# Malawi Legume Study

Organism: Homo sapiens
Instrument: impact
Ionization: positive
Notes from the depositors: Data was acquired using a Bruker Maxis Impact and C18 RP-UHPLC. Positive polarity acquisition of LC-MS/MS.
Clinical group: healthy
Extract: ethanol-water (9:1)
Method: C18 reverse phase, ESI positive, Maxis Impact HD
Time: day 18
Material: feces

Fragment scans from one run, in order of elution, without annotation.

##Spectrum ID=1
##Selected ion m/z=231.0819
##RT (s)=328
149.9429 = 6
165.0439 = 5
167.1059 = 9
176.0615 = 5
185.1408 = 8
188.1116 = 7
203.0968 = 11
207.0316 = 9
208.0138 = 5
209.0701 = 7
210.1335 = 12
215.0579 = 8
218.0419 = 9
231.0806 = 100

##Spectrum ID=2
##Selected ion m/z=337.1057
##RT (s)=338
125.0221 = 4
169.0995 = 4
188.0820 = 3
200.0386 = 3
200.0684 = 10
215.0769 = 5
239.0682 = 3
251.2581 = 3
254.9881 = 3
315.0193 = 4
327.9631 = 4
335.2228 = 3
335.2767 = 3
337.1052 = 100

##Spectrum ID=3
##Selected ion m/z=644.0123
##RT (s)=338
136.9243 = 16
154.9290 = 11
172.9433 = 24
190.9573 = 14
213.9716 = 19
539.2684 = 33
540.2670 = 19
557.2781 = 58
558.2916 = 12
559.2781 = 9
593.3045 = 10
598.3010 = 15
616.3224 = 9
644.0126 = 100

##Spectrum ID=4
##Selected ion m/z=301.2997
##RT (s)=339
83.0853 = 3
95.0843 = 5
109.1014 = 4
211.2090 = 3
240.2687 = 2
252.2672 = 6
254.2844 = 13
255.2861 = 3
264.2700 = 5
266.2870 = 7
282.2804 = 100
283.2837 = 26
284.2954 = 79
285.2984 = 11

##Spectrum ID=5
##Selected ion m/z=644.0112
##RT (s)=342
136.9240 = 23
172.9443 = 34
190.9547 = 23
213.9669 = 36
521.2653 = 19
539.2737 = 88
540.2755 = 24
557.2845 = 100
558.2836 = 22
575.2994 = 19
593.2912 = 31
598.3102 = 28
616.3312 = 29
644.0078 = 92

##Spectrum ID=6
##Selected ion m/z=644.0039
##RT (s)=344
136.9209 = 18
154.9320 = 21
172.9446 = 31
213.9696 = 27
539.2736 = 69
540.2772 = 31
557.2812 = 100
558.2912 = 26
559.2806 = 17
580.2993 = 19
593.2959 = 22
598.3194 = 38
616.3181 = 44
644.0101 = 78

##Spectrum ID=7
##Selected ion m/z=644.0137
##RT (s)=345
136.9221 = 30
154.9320 = 22
172.9437 = 28
213.9710 = 31
539.2693 = 100
540.2777 = 44
557.2778 = 70
558.2894 = 21
593.3090 = 19
598.2975 = 27
599.3118 = 22
616.3162 = 19
617.3148 = 17
644.0101 = 87

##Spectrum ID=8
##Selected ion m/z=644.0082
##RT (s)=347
136.9216 = 17
154.9313 = 39
172.9414 = 19
190.9545 = 43
521.2632 = 15
539.2702 = 90
557.2828 = 100
558.2801 = 27
593.3036 = 21
598.3131 = 48
616.3119 = 24
621.3207 = 20
622.3335 = 20
644.0065 = 39

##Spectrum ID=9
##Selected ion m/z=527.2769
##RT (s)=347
88.0373 = 10
95.0859 = 6
142.9061 = 18
142.9384 = 100
173.0260 = 8
184.0747 = 5
295.1497 = 7
337.1766 = 7
341.3060 = 22
348.1204 = 5
421.2249 = 5
462.2937 = 7
463.3069 = 6
512.3711 = 6

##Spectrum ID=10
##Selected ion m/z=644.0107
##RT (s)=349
136.9215 = 35
154.9333 = 43
190.9532 = 37
213.9682 = 43
521.2615 = 35
539.2698 = 93
540.2814 = 22
557.2833 = 100
558.2883 = 45
580.2977 = 25
598.3078 = 28
616.3153 = 34
621.3280 = 25
644.0115 = 61

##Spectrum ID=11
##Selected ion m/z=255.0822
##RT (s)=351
81.0704 = 7
83.0860 = 6
85.0287 = 10
93.0589 = 7
103.0693 = 9
107.0528 = 11
129.1248 = 8
137.9177 = 5
145.0361 = 6
149.1351 = 8
195.2023 = 7
204.9508 = 9
213.1389 = 9
255.0814 = 100

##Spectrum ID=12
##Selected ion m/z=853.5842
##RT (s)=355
124.9946 = 7
125.1267 = 7
149.1344 = 5
184.0734 = 18
351.2302 = 7
370.2059 = 6
397.6956 = 7
471.3074 = 7
498.2683 = 6
714.0736 = 6
766.5225 = 6
771.0391 = 8
822.5233 = 7
853.5893 = 100

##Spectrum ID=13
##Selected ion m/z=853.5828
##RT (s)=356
184.0738 = 7
194.0349 = 5
247.1183 = 4
343.1890 = 4
369.1866 = 3
385.3362 = 4
417.1646 = 4
421.2220 = 5
454.2907 = 12
524.5300 = 4
585.3393 = 4
752.6512 = 4
795.4348 = 4
853.5833 = 100

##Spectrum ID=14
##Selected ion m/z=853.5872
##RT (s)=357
120.0840 = 6
142.9365 = 5
184.0726 = 11
282.9138 = 5
421.2371 = 9
445.7499 = 5
454.2976 = 7
455.3049 = 5
488.2890 = 5
553.1514 = 5
674.0090 = 6
770.1173 = 7
851.5740 = 6
853.5848 = 100

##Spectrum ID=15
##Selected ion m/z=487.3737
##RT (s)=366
88.0364 = 5
151.1127 = 6
275.1555 = 5
290.2349 = 8
313.2056 = 6
313.2784 = 8
314.2817 = 6
428.0418 = 6
430.2435 = 5
436.2971 = 5
459.5635 = 6
485.2580 = 6
485.3429 = 8
487.3776 = 100

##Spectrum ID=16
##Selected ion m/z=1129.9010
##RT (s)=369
149.1330 = 4
163.1485 = 4
195.1387 = 5
209.1545 = 4
249.1863 = 5
263.2015 = 4
323.2748 = 5
341.2852 = 12
359.2957 = 100
360.2995 = 27
361.3014 = 4
735.5912 = 6
753.6042 = 26
754.6076 = 15

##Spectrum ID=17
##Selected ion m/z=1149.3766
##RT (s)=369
359.2954 = 49
360.2996 = 11
399.2891 = 100
400.2912 = 25
415.2516 = 11
433.2671 = 16
755.5243 = 18
756.5347 = 10
772.5825 = 34
773.0813 = 37
773.5812 = 23
775.5853 = 23
776.5927 = 13
961.2299 = 11

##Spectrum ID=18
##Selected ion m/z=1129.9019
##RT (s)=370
149.1318 = 4
163.1493 = 4
177.1642 = 3
195.1366 = 7
223.1712 = 4
249.1878 = 4
277.2184 = 4
323.2740 = 7
341.2856 = 14
359.2955 = 100
360.2973 = 23
735.5952 = 7
753.6046 = 31
754.6086 = 16

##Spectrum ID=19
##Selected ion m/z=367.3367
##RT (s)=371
109.0969 = 11
123.1187 = 11
135.1147 = 11
147.1169 = 11
175.1509 = 16
187.1481 = 13
201.1647 = 21
215.1825 = 18
254.2048 = 11
255.1753 = 12
255.2103 = 11
311.2804 = 11
365.1377 = 11
367.3380 = 100

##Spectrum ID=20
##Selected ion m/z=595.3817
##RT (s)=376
133.1018 = 5
242.2808 = 5
301.1535 = 7
311.2545 = 9
343.1612 = 10
344.1689 = 11
345.1784 = 5
365.0829 = 5
469.2475 = 7
509.2643 = 6
588.6829 = 6
592.3203 = 11
593.3062 = 6
595.3849 = 100

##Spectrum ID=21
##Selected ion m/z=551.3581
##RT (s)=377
156.0756 = 3
157.0565 = 3
193.1075 = 4
219.1758 = 6
264.0962 = 4
409.2383 = 5
431.2501 = 4
443.2725 = 4
449.2589 = 3
475.2153 = 4
544.2499 = 4
547.8313 = 4
549.0538 = 3
551.3555 = 100

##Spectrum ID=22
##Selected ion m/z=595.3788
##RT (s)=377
95.0840 = 28
113.0620 = 33
171.0647 = 32
230.1057 = 28
265.0789 = 31
273.1155 = 35
285.1790 = 42
311.2487 = 100
327.1886 = 27
393.7175 = 31
452.3782 = 27
534.5958 = 29
592.3163 = 44
593.3341 = 55

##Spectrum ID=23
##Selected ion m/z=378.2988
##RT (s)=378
126.0937 = 8
152.9472 = 8
321.1757 = 9
321.2273 = 9
336.2297 = 8
339.2203 = 54
341.1243 = 8
345.2388 = 9
357.2327 = 48
375.2003 = 9
375.2360 = 16
376.2559 = 13
376.6942 = 8
378.3009 = 100

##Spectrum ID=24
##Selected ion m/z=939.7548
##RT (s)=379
321.2115 = 8
339.2226 = 40
340.2245 = 8
345.2391 = 13
357.2328 = 46
358.2354 = 10
375.2436 = 21
376.2448 = 4
639.4886 = 100
640.4921 = 41
641.4943 = 10
642.4928 = 2

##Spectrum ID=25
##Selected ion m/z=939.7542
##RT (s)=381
321.2112 = 8
339.2223 = 37
340.2260 = 7
345.2393 = 12
357.2334 = 42
358.2370 = 8
375.2429 = 21
376.2449 = 4
639.4885 = 100
640.4920 = 41
641.4941 = 9

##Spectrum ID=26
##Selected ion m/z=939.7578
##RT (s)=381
321.2128 = 6
339.2220 = 28
340.2245 = 5
345.2386 = 6
357.2326 = 33
358.2351 = 6
375.2413 = 17
376.2469 = 4
639.4882 = 100
640.4917 = 40
641.4909 = 9

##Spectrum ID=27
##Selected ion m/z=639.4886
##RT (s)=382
321.1550 = 3
321.2153 = 16
322.2168 = 6
337.1077 = 3
339.2225 = 93
340.2269 = 18
341.2308 = 2
357.2330 = 92
357.3115 = 2
358.2347 = 18
375.2431 = 45
376.2460 = 9
380.2486 = 3
639.4877 = 100

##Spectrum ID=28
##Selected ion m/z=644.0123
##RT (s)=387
119.0794 = 9
133.0857 = 9
135.0450 = 10
181.1230 = 9
183.0101 = 9
188.0962 = 10
212.9361 = 14
312.3319 = 9
332.1172 = 9
582.7545 = 10
585.2247 = 10
589.2162 = 9
610.0436 = 12
644.0143 = 100

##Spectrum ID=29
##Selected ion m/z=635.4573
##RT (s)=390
321.2374 = 8
337.1053 = 41
337.2064 = 18
338.1103 = 8
338.2090 = 3
355.2169 = 100
356.2210 = 15
357.2229 = 3
373.2255 = 71
374.2296 = 15
375.2303 = 3
391.2368 = 3
633.4125 = 2
635.4568 = 86

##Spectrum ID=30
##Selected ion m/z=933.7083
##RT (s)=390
337.2069 = 12
343.2237 = 26
355.2168 = 46
356.2207 = 8
373.2276 = 33
374.2321 = 7
635.4570 = 100
636.4606 = 39
637.4594 = 8
641.4752 = 4

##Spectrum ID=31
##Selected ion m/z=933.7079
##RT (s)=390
337.2068 = 9
338.2080 = 2
343.2231 = 20
344.2290 = 4
355.2160 = 44
356.2212 = 9
357.2202 = 2
373.2264 = 34
374.2313 = 6
635.3589 = 2
635.4570 = 100
636.4619 = 38
637.4623 = 9
641.4786 = 3

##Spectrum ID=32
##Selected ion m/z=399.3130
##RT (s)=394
93.0728 = 9
115.9623 = 19
116.9742 = 10
133.9638 = 8
149.0952 = 11
229.1966 = 8
233.1563 = 9
297.1837 = 12
330.8867 = 12
368.1161 = 11
383.3378 = 9
397.2249 = 11
397.3396 = 11
399.3136 = 100

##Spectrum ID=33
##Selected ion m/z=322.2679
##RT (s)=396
95.0828 = 9
97.9892 = 11
180.1249 = 19
183.1372 = 10
189.1336 = 29
192.1371 = 8
198.1398 = 55
199.1417 = 9
222.1408 = 9
233.1101 = 9
236.2381 = 9
259.2861 = 10
320.2450 = 9
322.2636 = 100

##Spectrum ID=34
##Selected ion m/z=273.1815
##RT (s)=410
117.0927 = 3
161.1503 = 5
171.1177 = 3
186.1126 = 4
201.0927 = 4
211.1975 = 3
213.1532 = 3
229.9967 = 3
230.2177 = 5
231.2259 = 7
248.2327 = 5
254.2868 = 3
255.2347 = 3
273.1819 = 100

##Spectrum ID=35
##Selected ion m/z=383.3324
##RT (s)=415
111.1130 = 6
147.1170 = 9
158.1040 = 7
159.9974 = 6
172.9580 = 9
252.2655 = 10
257.2289 = 9
264.2690 = 100
265.2809 = 16
282.2808 = 17
349.3489 = 8
365.3181 = 8
366.3362 = 27
371.6698 = 9

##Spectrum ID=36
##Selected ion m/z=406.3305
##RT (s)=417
109.0960 = 7
121.1029 = 7
128.1028 = 8
145.1336 = 15
197.9927 = 6
212.9296 = 7
284.1352 = 6
291.1794 = 9
319.2982 = 9
337.2123 = 8
341.1823 = 6
367.2610 = 12
398.7932 = 7
406.3311 = 100

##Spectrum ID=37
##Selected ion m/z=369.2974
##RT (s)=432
79.0538 = 8
86.0061 = 9
86.0570 = 12
123.0455 = 7
135.1138 = 11
156.0758 = 8
160.0416 = 7
196.0267 = 8
237.1037 = 7
300.2953 = 8
324.2057 = 10
367.1858 = 8
367.3020 = 9
369.2944 = 100

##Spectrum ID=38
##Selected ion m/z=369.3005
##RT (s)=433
81.0711 = 17
88.0233 = 12
121.1041 = 13
132.0078 = 9
144.1000 = 8
152.9976 = 8
159.1186 = 8
175.0414 = 12
215.1789 = 9
235.2457 = 8
337.8005 = 9
352.3221 = 10
367.3412 = 11
369.2958 = 100

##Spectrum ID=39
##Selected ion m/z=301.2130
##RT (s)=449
85.1023 = 1
104.0794 = 1
109.8859 = 1
110.1034 = 2
239.2346 = 1
240.2438 = 5
257.2501 = 2
258.2546 = 10
259.2600 = 4
276.2607 = 4
277.2656 = 2
299.2591 = 1
299.2785 = 2
301.2126 = 100

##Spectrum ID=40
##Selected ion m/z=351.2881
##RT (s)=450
109.1053 = 8
177.0032 = 6
183.2070 = 6
197.0885 = 6
215.0609 = 10
216.9256 = 9
287.2338 = 6
304.8433 = 8
305.2107 = 6
322.9191 = 6
327.1260 = 7
331.2206 = 7
346.1985 = 7
351.2843 = 100

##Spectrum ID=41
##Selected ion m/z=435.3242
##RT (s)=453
80.9467 = 6
119.0834 = 7
139.0481 = 9
175.1138 = 9
209.1165 = 8
229.0015 = 7
239.2392 = 8
302.9879 = 6
307.1489 = 6
396.2028 = 9
417.2800 = 7
431.1606 = 6
433.2791 = 6
435.3222 = 100

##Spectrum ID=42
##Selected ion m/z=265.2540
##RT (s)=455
83.0853 = 13
93.0725 = 8
95.0853 = 10
107.0858 = 6
109.1001 = 11
121.1080 = 11
123.1155 = 9
135.1185 = 6
149.1354 = 8
206.0968 = 6
221.1500 = 7
225.1090 = 6
247.2442 = 8
265.2564 = 100

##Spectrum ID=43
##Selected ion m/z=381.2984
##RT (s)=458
167.0385 = 3
203.0235 = 6
223.0627 = 3
321.3216 = 3
338.3379 = 4
339.1881 = 16
340.1853 = 7
341.1767 = 7
357.1908 = 13
359.1939 = 7
363.3204 = 3
379.2178 = 3
379.3258 = 3
381.2973 = 100

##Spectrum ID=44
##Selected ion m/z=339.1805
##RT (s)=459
133.0069 = 6
142.9800 = 8
142.9969 = 6
150.9818 = 7
174.9900 = 38
189.0000 = 14
196.0183 = 7
204.0160 = 6
205.0078 = 6
241.0449 = 7
279.1254 = 6
321.3125 = 8
337.1049 = 100
337.1594 = 11

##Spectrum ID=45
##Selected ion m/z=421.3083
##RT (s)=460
83.0846 = 3
151.0349 = 3
185.0176 = 4
195.1218 = 3
215.1765 = 3
267.0438 = 4
267.2687 = 5
315.2238 = 4
339.1840 = 3
373.3268 = 3
381.2951 = 6
402.2530 = 3
419.2135 = 3
421.3078 = 100

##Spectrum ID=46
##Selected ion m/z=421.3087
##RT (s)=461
85.0969 = 3
123.0840 = 4
149.0826 = 3
155.0045 = 3
163.1505 = 4
175.1275 = 3
221.1528 = 3
229.2007 = 6
259.2159 = 3
291.1718 = 4
361.2508 = 3
388.2366 = 4
419.3696 = 4
421.3105 = 100

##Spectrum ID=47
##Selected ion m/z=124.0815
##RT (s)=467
83.0594 = 67
84.0524 = 64
85.0388 = 100

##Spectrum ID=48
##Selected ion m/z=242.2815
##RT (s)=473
85.0989 = 5
86.0931 = 6
95.0870 = 11
107.9658 = 6
123.0816 = 6
173.0805 = 5
184.8951 = 7
197.9960 = 5
202.8932 = 4
207.0677 = 9
218.8792 = 7
239.8521 = 6
242.2833 = 100

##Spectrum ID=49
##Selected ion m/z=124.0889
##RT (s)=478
84.0437 = 2
124.0866 = 100

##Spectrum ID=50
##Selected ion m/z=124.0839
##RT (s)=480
123.0915 = 8
123.9646 = 4
124.0431 = 10
124.0869 = 100

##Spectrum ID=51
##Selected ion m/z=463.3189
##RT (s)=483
169.9838 = 4
184.0709 = 4
191.0206 = 4
226.9530 = 4
263.2038 = 4
329.2452 = 7
340.2871 = 5
346.8122 = 4
361.2240 = 5
382.2233 = 6
382.7810 = 4
423.3199 = 6
448.4993 = 4
463.3198 = 100

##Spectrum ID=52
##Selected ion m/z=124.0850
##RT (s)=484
107.0608 = 3
124.0874 = 100

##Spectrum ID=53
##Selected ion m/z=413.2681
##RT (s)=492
84.0800 = 7
129.0920 = 7
135.0275 = 9
148.0747 = 11
189.0220 = 11
284.7671 = 9
295.9827 = 8
372.7289 = 10
373.0840 = 7
393.3394 = 8
396.2890 = 8
411.2886 = 15
411.3709 = 9
413.2702 = 100

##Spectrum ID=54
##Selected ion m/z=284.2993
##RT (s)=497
80.9464 = 2
98.0994 = 3
124.1155 = 2
153.1343 = 3
230.8798 = 4
241.2743 = 3
241.8775 = 3
243.1722 = 4
246.0814 = 2
253.9089 = 2
261.8944 = 14
277.9086 = 3
279.9099 = 9
284.2969 = 100

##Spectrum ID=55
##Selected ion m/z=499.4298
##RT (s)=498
90.9707 = 9
97.0514 = 10
133.1043 = 9
158.0945 = 9
210.1272 = 9
252.8790 = 9
284.8103 = 9
326.9727 = 10
367.9412 = 13
371.6674 = 10
482.3665 = 15
483.4176 = 9
496.1126 = 10
499.4280 = 100

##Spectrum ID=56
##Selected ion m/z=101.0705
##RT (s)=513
100.0750 = 17
100.1131 = 11
100.5087 = 15
101.0708 = 100

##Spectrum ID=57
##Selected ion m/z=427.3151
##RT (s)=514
90.9775 = 15
124.1168 = 6
165.0654 = 8
165.0925 = 22
243.2888 = 6
284.8131 = 6
302.8403 = 6
310.8504 = 7
319.2985 = 6
403.7413 = 7
409.3476 = 7
425.2874 = 10
425.3686 = 10
427.3161 = 100

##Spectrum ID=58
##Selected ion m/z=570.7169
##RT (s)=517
81.0306 = 17
184.8935 = 19
200.9451 = 14
252.2682 = 24
270.2825 = 65
282.2855 = 15
516.5322 = 14
534.5192 = 43
552.5346 = 100
553.5370 = 42
554.1041 = 22
568.5410 = 22
568.5850 = 17
570.7225 = 78

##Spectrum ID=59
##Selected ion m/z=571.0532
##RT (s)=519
117.0905 = 9
187.1295 = 7
335.2832 = 6
336.9278 = 8
504.4357 = 8
536.5097 = 10
537.5281 = 6
550.5312 = 9
552.5491 = 9
553.5467 = 9
554.5069 = 7
566.4619 = 7
568.4429 = 9
571.0533 = 100

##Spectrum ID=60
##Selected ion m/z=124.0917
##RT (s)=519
83.0608 = 100
84.0529 = 75
101.9489 = 48
116.9701 = 48

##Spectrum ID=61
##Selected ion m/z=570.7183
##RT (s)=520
80.9456 = 11
190.8986 = 7
282.2837 = 7
331.2135 = 12
343.2228 = 11
485.7642 = 7
490.0073 = 10
504.4392 = 49
505.4458 = 11
534.5227 = 8
563.3668 = 7
568.5353 = 9
568.5751 = 15
570.7213 = 100

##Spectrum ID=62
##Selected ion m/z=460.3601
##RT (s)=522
132.9879 = 6
158.9265 = 4
158.9652 = 12
184.0729 = 5
212.1582 = 5
226.9527 = 7
233.0187 = 4
235.2063 = 6
264.2750 = 8
321.1973 = 5
384.3620 = 8
419.3440 = 5
443.3559 = 16
460.3627 = 100

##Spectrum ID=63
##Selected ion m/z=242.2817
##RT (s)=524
85.0995 = 4
112.1217 = 6
200.8983 = 4
210.8894 = 5
242.2843 = 100

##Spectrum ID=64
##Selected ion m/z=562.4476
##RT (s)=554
90.9735 = 22
109.0977 = 20
112.1151 = 12
200.9473 = 15
226.9565 = 12
249.1778 = 12
282.8234 = 11
299.3035 = 13
310.3051 = 19
559.3970 = 19
559.4356 = 38
559.5110 = 26
560.5112 = 17
562.4434 = 100

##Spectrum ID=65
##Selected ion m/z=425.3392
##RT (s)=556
90.9757 = 42
97.0658 = 11
111.1126 = 7
123.0799 = 10
135.0789 = 10
196.0684 = 6
203.1455 = 7
205.1943 = 7
213.1333 = 7
305.1442 = 7
310.8311 = 8
385.3474 = 100
386.3516 = 25
408.2579 = 8

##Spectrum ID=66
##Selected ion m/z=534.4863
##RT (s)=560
196.8717 = 5
216.9225 = 4
236.2430 = 8
262.2549 = 9
282.2860 = 10
294.9403 = 4
485.1896 = 4
518.4454 = 4
518.4924 = 9
519.5008 = 4
529.8676 = 6
531.3869 = 18
532.3989 = 6
534.4849 = 100

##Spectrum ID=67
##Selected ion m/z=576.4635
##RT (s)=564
163.1198 = 5
266.2963 = 9
281.2574 = 4
312.3300 = 5
334.2392 = 7
409.0024 = 5
430.4305 = 5
440.8401 = 7
534.5038 = 5
557.5021 = 6
558.5442 = 6
573.4980 = 6
574.4613 = 6
576.4688 = 100

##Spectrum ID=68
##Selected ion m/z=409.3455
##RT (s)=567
151.0746 = 87
174.1050 = 100
175.1321 = 71
203.1003 = 68
223.0889 = 58
257.0880 = 74
277.1349 = 55
285.2408 = 61
301.1284 = 58
349.1862 = 87
391.1099 = 90
403.2679 = 71
407.2219 = 68

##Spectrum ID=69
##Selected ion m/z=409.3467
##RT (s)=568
140.0697 = 12
177.0840 = 12
179.0705 = 18
181.1525 = 13
199.0007 = 14
205.1968 = 10
216.9246 = 12
278.1483 = 9
324.1200 = 14
326.1875 = 10
335.1924 = 14
353.2023 = 12
361.2347 = 18
409.3433 = 100

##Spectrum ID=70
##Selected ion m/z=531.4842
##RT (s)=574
90.9742 = 8
158.9648 = 14
175.0065 = 5
201.1431 = 5
202.1749 = 5
226.9516 = 20
227.9406 = 6
240.2612 = 6
257.2667 = 6
258.2690 = 4
269.0726 = 5
349.3623 = 4
352.8065 = 5
531.4913 = 100

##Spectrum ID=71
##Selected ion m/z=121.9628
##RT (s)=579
98.9477 = 8
121.9650 = 100

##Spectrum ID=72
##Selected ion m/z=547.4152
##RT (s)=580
115.0751 = 8
123.0438 = 10
175.1461 = 9
193.9955 = 11
239.1425 = 7
284.8106 = 10
298.3479 = 64
305.1436 = 10
478.9884 = 7
494.0104 = 7
527.4346 = 7
535.6112 = 8
544.4480 = 11
547.4194 = 100

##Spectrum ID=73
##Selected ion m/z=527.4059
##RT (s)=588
90.9771 = 19
158.9689 = 16
184.8980 = 12
226.9527 = 53
245.0846 = 12
259.1629 = 16
273.1847 = 56
274.1883 = 12
287.1992 = 51
303.1950 = 11
358.8901 = 11
524.3475 = 13
524.7767 = 12
527.4075 = 100

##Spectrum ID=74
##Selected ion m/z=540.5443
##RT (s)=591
216.2712 = 14
252.2701 = 18
264.2709 = 25
283.3012 = 12
284.2943 = 56
296.2939 = 12
298.3107 = 19
520.5150 = 14
521.5130 = 13
522.5280 = 36
523.5302 = 19
537.2514 = 13
538.4464 = 11
540.5375 = 100

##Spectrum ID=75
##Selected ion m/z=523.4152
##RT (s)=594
90.9704 = 18
178.1657 = 17
180.9584 = 14
191.9016 = 14
226.9550 = 24
251.1163 = 17
270.3171 = 34
309.2238 = 14
337.1120 = 18
386.9785 = 22
509.4037 = 21
519.4044 = 15
521.4604 = 22
523.4152 = 100

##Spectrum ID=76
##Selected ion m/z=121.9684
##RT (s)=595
121.9014 = 6
121.9673 = 100
122.0973 = 48

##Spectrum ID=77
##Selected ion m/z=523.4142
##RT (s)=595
158.9607 = 12
191.8979 = 11
207.1288 = 9
226.9485 = 12
227.1307 = 10
270.3042 = 9
298.3581 = 16
357.2032 = 10
388.8628 = 9
433.3372 = 10
457.2352 = 14
520.4805 = 10
521.2633 = 9
523.4181 = 100

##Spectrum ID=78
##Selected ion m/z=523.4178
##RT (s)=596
216.9221 = 23
226.9512 = 19
232.0993 = 11
266.2827 = 20
270.3180 = 11
321.8692 = 10
387.0078 = 16
397.0442 = 12
431.4079 = 12
520.5025 = 15
521.3127 = 16
521.4368 = 22
521.4878 = 19
523.4189 = 100

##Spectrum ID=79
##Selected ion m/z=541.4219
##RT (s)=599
200.9687 = 13
256.2675 = 16
266.2853 = 18
273.1815 = 37
282.2794 = 26
284.2944 = 31
287.1964 = 61
288.2057 = 14
299.1969 = 16
300.2895 = 31
522.5256 = 80
523.5327 = 37
538.5300 = 13
541.4207 = 100

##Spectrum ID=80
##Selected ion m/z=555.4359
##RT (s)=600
106.0024 = 4
264.2684 = 32
265.2726 = 14
273.1822 = 16
282.2828 = 7
327.2268 = 32
516.5074 = 4
534.5234 = 47
535.5278 = 17
552.5209 = 8
552.6338 = 21
553.3445 = 10
553.6293 = 7
555.4379 = 100

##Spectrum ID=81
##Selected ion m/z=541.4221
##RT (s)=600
254.2857 = 6
256.2663 = 22
266.2862 = 17
273.1819 = 13
274.1815 = 9
282.2831 = 7
284.2944 = 46
287.1972 = 47
299.1939 = 7
300.2903 = 8
522.2206 = 7
522.5264 = 100
523.5248 = 40
541.4185 = 84

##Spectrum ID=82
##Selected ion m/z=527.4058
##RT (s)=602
120.9893 = 10
158.9671 = 9
183.0676 = 10
184.8898 = 11
202.0483 = 7
226.9491 = 17
231.0687 = 9
267.1228 = 7
273.1820 = 42
274.1861 = 15
299.1924 = 9
311.1411 = 11
484.9702 = 8
527.4022 = 100

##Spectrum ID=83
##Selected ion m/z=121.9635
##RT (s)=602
96.9390 = 6
121.9649 = 100

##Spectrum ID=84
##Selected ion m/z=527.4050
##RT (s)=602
120.9862 = 5
158.9649 = 18
226.9524 = 28
262.1469 = 6
273.1796 = 29
274.1877 = 11
286.9708 = 6
320.8537 = 9
321.1397 = 9
525.2578 = 8
525.3373 = 8
525.6098 = 6
525.8189 = 6
527.4080 = 100

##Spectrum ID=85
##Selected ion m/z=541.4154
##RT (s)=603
256.2643 = 12
266.2861 = 11
282.2769 = 13
283.2833 = 6
284.2954 = 21
287.1968 = 50
288.2000 = 9
300.2937 = 12
302.3073 = 6
521.5079 = 8
522.5273 = 57
523.5268 = 16
538.5195 = 6
541.4219 = 100

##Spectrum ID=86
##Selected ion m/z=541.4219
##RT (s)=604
256.2641 = 6
282.2819 = 14
283.2822 = 5
284.2953 = 5
287.1362 = 6
287.1962 = 55
288.1997 = 12
305.2084 = 4
520.5172 = 4
522.5233 = 13
523.5212 = 5
538.5137 = 4
539.5072 = 3
541.4190 = 100

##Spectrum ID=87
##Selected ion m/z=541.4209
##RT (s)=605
194.1238 = 3
273.1776 = 3
284.3010 = 7
287.1968 = 46
288.1981 = 14
299.1927 = 6
300.3001 = 3
336.9288 = 3
369.0994 = 4
521.5073 = 4
522.5368 = 11
523.5228 = 3
539.2866 = 3
541.4229 = 100

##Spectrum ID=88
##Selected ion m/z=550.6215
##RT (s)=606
81.0677 = 1
187.8983 = 2
203.7767 = 1
226.9542 = 1
243.9419 = 1
252.2661 = 1
264.2666 = 3
284.3068 = 1
298.3455 = 10
299.3479 = 2
516.2540 = 1
534.5229 = 5
535.5110 = 2
550.6295 = 100

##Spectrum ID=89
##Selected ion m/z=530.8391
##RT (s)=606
90.9760 = 13
106.9512 = 8
151.1048 = 7
158.9608 = 10
226.9527 = 100
227.0222 = 11
273.1772 = 10
280.2363 = 9
329.9410 = 7
362.9190 = 6
486.9784 = 8
523.2871 = 7
528.4186 = 22
528.8063 = 9

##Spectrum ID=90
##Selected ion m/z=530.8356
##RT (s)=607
90.9760 = 9
155.9665 = 6
158.9640 = 18
189.0125 = 7
197.1403 = 7
221.0985 = 6
226.9511 = 100
235.1382 = 7
324.9960 = 6
326.8758 = 6
351.9564 = 6
398.7611 = 6
495.0010 = 6
529.0597 = 6

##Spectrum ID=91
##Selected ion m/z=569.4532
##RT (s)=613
158.9653 = 17
226.9527 = 86
287.1968 = 25
288.1998 = 11
294.9365 = 10
298.9691 = 11
327.2262 = 34
362.9167 = 24
548.5406 = 17
566.5483 = 32
567.4332 = 15
567.5576 = 18
567.6422 = 10
569.4561 = 100
